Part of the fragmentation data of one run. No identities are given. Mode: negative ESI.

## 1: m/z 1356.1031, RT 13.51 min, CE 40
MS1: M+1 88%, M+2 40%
744.5552	100
804.5717	13
281.2505	10
745.5580	10
255.2305	8
711.2266	4
253.2188	4

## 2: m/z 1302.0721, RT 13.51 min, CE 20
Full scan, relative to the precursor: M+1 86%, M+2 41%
750.5439	100
751.5435	10

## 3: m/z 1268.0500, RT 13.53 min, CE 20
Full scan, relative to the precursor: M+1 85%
716.5240	100
281.2505	4
717.5245	4

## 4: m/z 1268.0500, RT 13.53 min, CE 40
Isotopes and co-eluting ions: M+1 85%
716.5233	100
253.2172	74
281.2482	29
283.2642	17
717.5259	14
140.0104	6
255.2318	5
480.3105	5
256.2342	3
714.4929	3

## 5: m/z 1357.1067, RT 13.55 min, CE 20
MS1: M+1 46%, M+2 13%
805.5806	100
804.5743	78
744.5538	30
745.5552	24
806.5774	8
746.5587	4
806.2277	4
744.5047	3
805.7462	3

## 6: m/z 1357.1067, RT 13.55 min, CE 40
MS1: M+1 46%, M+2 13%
744.5543	100
745.5584	80
281.2503	15
282.2492	10
805.5799	9
804.5772	7
254.2233	5
674.4825	5
283.2626	4
551.5280	4
463.3108	4

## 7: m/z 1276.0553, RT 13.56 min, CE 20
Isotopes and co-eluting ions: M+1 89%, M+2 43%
724.5274	100
305.2458	8
725.5264	8

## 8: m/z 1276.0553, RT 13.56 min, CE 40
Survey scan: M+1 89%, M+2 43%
724.5261	100
305.2478	89
725.5305	16
306.2503	9
418.2696	7
436.2835	5

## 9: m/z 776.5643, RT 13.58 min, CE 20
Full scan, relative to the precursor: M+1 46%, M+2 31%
716.5595	100
331.2646	79
776.5602	77
466.3311	33
282.2499	21
255.2321	21
256.2355	21
241.2176	19
332.2624	19
327.2293	14
717.5599	13
140.9960	12
229.1949	11
463.2975	10
462.3022	10
267.2325	9
284.2581	9
465.3119	8
283.2368	7
689.4985	7
444.2873	6
242.2229	6
464.4819	6
268.2328	6
449.2028	3

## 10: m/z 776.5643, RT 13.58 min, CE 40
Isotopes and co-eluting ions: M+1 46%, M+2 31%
331.2628	100
255.2335	90
241.2185	38
444.2843	26
282.2518	24
405.2814	17
249.1780	16
284.2706	16
281.2430	15
267.2295	14
511.2986	14
177.0852	13
332.2689	9
716.5415	9
283.2369	7
233.2277	6
442.9015	5
462.4883	4

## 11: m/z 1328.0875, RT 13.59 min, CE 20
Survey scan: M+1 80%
776.5642	100
777.5721	8
716.5590	7
775.5507	6
159.9622	5
327.2345	4
730.5524	4
774.5318	3

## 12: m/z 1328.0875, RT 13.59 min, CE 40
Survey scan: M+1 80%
776.5569	100
331.2648	23
716.5613	17
775.5487	13
327.2321	10
717.5126	6
283.2413	5
117.0696	5
717.5685	4
777.5632	4
317.1583	4
284.2456	3
281.2489	3
329.2502	3

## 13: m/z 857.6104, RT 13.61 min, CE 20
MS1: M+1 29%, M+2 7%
797.5865	100
308.2658	20
307.2573	17
796.5789	14
797.7964	11
281.1741	10
282.2528	7
283.2574	7
279.2355	6
656.9872	6
798.5878	5
515.3224	5
280.2350	5
168.0426	4
281.2518	4

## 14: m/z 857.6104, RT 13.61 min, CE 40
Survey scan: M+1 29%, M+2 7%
308.2680	100
281.2488	88
307.2635	75
282.2466	46
279.2332	39
421.0555	28
309.2769	15
305.2454	12
417.2421	11
797.5818	7
530.0362	5
501.9823	5
830.8566	5
282.1475	5
506.3301	4
308.7873	3

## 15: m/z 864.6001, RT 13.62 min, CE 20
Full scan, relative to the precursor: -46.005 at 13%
804.5911	100
327.2343	25
805.5917	13
331.2642	10
152.9960	6
256.2400	6
494.3574	5
474.3349	4
311.1696	4
363.0067	4
805.5334	4
355.2719	3
332.2698	3
777.5560	3

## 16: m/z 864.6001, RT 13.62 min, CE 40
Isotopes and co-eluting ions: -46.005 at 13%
281.2485	100
331.2632	68
241.0093	65
284.2668	56
255.2281	56
327.2354	55
222.9957	32
283.2444	27
360.2958	27
419.2505	27
417.2391	22
476.3491	20
490.3286	14
494.3561	14
473.3033	11
581.3068	10
420.2561	10
758.0437	10
169.0816	9
282.2484	9
152.9970	8
579.2877	5
583.5214	4
255.2610	4
241.0661	3

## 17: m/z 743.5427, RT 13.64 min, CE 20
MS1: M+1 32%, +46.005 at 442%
743.5421	100
281.2508	51
279.2333	49
282.2528	30
280.2346	27
283.2640	18
308.2651	17
253.2161	15
453.2761	12
540.0120	10
255.2342	9
725.5864	9
478.2902	7
307.2620	6
642.9601	5
284.2609	4
481.3079	4
639.0035	2
620.0458	2
283.2161	2

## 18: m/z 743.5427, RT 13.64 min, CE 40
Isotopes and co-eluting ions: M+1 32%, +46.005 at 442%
281.2491	100
280.2363	60
279.2318	47
283.2642	39
282.2487	36
308.2666	21
284.2675	17
140.0078	10
481.3165	8
281.2135	7
539.9880	7
309.2825	5
255.2342	4
281.9129	4
183.9166	4

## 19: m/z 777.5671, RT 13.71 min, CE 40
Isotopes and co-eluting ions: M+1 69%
330.2511	100
329.2533	31
331.2625	29
253.2214	28
255.2313	26
286.2505	20
465.3096	19
120.9897	16
267.2334	12
479.3307	12
357.2805	10
311.2330	10
549.5226	10
232.2105	9
733.6965	9
448.3153	9
328.2298	7
466.3242	6
196.0365	5
251.1986	5
295.2659	4
717.5791	4
691.6629	3
333.3782	3
175.1466	3
288.2637	3
525.1312	3

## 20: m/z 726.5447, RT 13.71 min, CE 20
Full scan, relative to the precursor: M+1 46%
305.2489	100
726.5413	66
438.2913	8
420.2852	7
306.2467	3

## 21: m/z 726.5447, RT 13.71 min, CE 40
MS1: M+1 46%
305.2493	100
438.2959	14
261.2572	13
307.2502	6
322.9930	6
420.2886	6
140.0123	6
277.2111	5
306.2533	5
308.9907	3
275.2021	3

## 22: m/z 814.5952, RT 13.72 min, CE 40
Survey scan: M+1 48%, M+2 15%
305.2493	100
279.2350	36
466.3302	14
333.2782	7
281.2451	5
306.2501	5
448.3237	5
337.3001	4
305.3686	3

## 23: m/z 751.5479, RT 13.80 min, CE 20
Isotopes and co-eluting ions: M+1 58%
751.5474	100
304.2355	86
303.2341	66
465.3154	10
464.3121	10
305.2501	8
288.2777	6
622.0197	5
140.0112	3
405.0526	3

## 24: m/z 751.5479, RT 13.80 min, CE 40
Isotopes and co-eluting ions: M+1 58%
303.2318	100
304.2350	90
284.9803	27
733.7098	25
260.2464	21
305.2453	20
269.2785	17
446.2998	17
465.3192	15
286.2276	15
304.3394	14
410.9981	14
206.2026	12
330.2480	11
403.2658	10
267.2696	7

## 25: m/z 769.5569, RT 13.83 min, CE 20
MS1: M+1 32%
769.5591	100
306.2496	71
701.5293	45
305.2498	36
281.2506	28
307.2625	28
283.2636	23
284.2704	21
256.2371	20
700.5101	17
333.2819	16
410.9971	11
282.2528	10
566.0596	10
466.0175	9
480.3053	8
308.2715	7
481.3139	6
309.2728	5
749.0527	5
309.8850	4
331.9391	4

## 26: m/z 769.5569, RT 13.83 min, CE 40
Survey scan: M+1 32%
281.2488	100
306.2507	93
282.2488	75
305.2470	44
283.2658	38
284.2664	27
196.0412	21
308.2681	20
255.2283	17
140.0121	16
565.9689	15
257.2378	12
433.9495	11
514.9806	11
338.9900	10
277.2163	9
334.2851	7
437.9362	7
256.2363	6
306.0260	5
306.3058	3

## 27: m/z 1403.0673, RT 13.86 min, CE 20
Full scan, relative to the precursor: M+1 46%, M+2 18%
701.5335	100
700.5264	92
281.2561	9
1403.0625	5
958.8470	5
701.4760	4

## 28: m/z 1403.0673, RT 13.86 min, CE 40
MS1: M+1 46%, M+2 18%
700.5278	100
701.5303	96
281.2462	30
282.2487	18
436.2833	12
419.2719	7
702.5207	6

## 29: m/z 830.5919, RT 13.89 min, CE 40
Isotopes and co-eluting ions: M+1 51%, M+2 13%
279.2317	100
281.2505	58
283.2649	40
255.2341	11
122.0001	7
508.3449	7
297.0281	6
307.2559	5
253.2128	4
309.2767	4
112.9849	3
288.9856	3

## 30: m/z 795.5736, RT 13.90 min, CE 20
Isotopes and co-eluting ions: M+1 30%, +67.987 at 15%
795.5734	100
331.2617	46
332.2637	29
284.2659	23
196.0217	9
141.0955	8
283.2645	7
463.2955	6
113.0640	5
408.0113	4
727.5538	4
480.3025	3
631.0020	3
334.2870	3
370.8916	2
563.5393	2
736.9324	1

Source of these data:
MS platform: Agilent 6560 Ion Mobility
This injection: method: negative mode, DDA, reversed phase lipidomics; run type: pooled QC; chromatography: Reversed phase; Thermo Hypersil GOLD aQ (100 x 2.1mm,1.9um); material: Kidney
Data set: Hypertonic stress promotes intracellular lipid accumulation via glutamine anaplerosis
